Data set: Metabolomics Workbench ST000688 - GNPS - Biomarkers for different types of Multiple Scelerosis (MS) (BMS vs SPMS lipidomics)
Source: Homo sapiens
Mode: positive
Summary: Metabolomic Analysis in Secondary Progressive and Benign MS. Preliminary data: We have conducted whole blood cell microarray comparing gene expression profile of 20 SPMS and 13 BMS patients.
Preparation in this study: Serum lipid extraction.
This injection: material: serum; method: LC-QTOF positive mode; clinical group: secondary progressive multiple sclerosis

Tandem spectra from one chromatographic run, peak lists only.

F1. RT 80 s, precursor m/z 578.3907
Peak m/z	Rel. Int.
520.3386	100
184.0726	20
578.3918	15
502.3260	8
104.1067	4

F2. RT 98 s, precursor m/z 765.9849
Peak m/z	Rel. Int.
518.3229	100
459.2478	26
519.3276	19
765.9907	16
104.1076	5
460.2524	3
502.3579	1
534.3075	1

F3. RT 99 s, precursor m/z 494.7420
Peak m/z	Rel. Int.
435.1870	100
375.1875	91
477.3912	48
437.2072	35
375.1747	30
441.3694	24
453.2025	19
184.0745	17
393.1827	17
125.0025	16
273.2576	10
374.9380	6
189.1610	4

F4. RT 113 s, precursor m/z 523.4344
Peak m/z	Rel. Int.
184.0729	100
505.3490	43
185.0757	27
104.1074	23
124.9991	7
105.1102	6
340.2922	4
523.4324	4
86.0970	3
505.4276	3
446.2740	3
258.1108	3
521.6899	2

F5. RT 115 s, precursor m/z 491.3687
Peak m/z	Rel. Int.
491.3715	100
211.1298	11
239.1610	10
435.1709	4
435.2303	4
379.1693	4
275.1983	3
303.2281	2
229.0033	2
267.0431	2
323.0995	1
379.1128	1
149.0952	1
473.4027	1
473.4150	1
337.2031	1
403.3575	1
165.0271	1
321.2439	1
456.3433	1
319.1928	1
209.1136	1

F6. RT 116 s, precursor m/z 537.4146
Peak m/z	Rel. Int.
477.1849	100
537.4174	35
495.1981	34
319.1922	10
431.3881	9
479.1966	6
405.3801	6
519.4127	6
477.3044	5
520.4196	4
519.3416	3
502.3910	3
501.3919	3
184.0715	3
221.1580	2
435.1681	2
287.1590	2
257.1159	2
478.2298	1
339.2570	1
282.0532	1
477.3947	1

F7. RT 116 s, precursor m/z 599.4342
Peak m/z	Rel. Int.
599.4361	100
319.1948	99
337.2065	26
526.2933	5
470.2304	5
219.1742	3
59.0624	3
297.2404	2
163.1119	2
325.2178	1
184.0710	1
539.3132	1

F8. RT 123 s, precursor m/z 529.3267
Peak m/z	Rel. Int.
529.3303	100
104.1080	12
492.3463	11
499.7949	8
470.2713	5
327.2863	3
492.2746	3
463.2161	3
445.2015	3
489.2265	3
162.9463	2
86.0977	2
240.1006	2
493.3589	2
184.0747	1
366.1917	1
527.6410	1
493.4097	1
366.6964	1
180.9611	1
71.0905	1
500.2952	1

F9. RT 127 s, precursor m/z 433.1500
Peak m/z	Rel. Int.
433.1541	100
377.0917	15
321.0289	7
244.9965	6
147.1161	5
415.3566	5
335.1765	5
223.0522	4
279.1149	4
271.2052	3
215.1425	2
57.0721	2
351.2499	2
159.0794	1
163.0140	1
415.3227	1
147.0195	1
397.3499	1
213.1627	1
83.0497	1
373.2110	1
133.0986	1

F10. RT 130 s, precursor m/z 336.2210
Peak m/z	Rel. Int.
295.1943	100
313.2051	49
331.2176	7
336.2258	5
319.2824	3
319.2989	2
81.0705	2
240.2251	2
149.0271	2
296.2044	1
301.2892	1
56.9697	1

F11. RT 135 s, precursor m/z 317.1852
Peak m/z	Rel. Int.
317.1837	100
256.9639	28
257.2659	16
154.9414	10
300.2646	7
274.9738	7
299.1858	5
282.2493	5
197.0097	4
145.1026	3
93.0682	3

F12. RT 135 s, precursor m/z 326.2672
Peak m/z	Rel. Int.
326.2689	100
308.2601	82
98.9829	36
285.2358	28
264.2723	24
250.9975	22
174.9898	15
308.1896	15
285.1620	14
155.0302	13
303.2518	11
152.0600	10
229.0950	10
183.1054	9
175.0012	8
70.0667	4
266.9223	3
55.0606	3
153.0657	3
67.0581	3
86.0228	2
59.0496	2
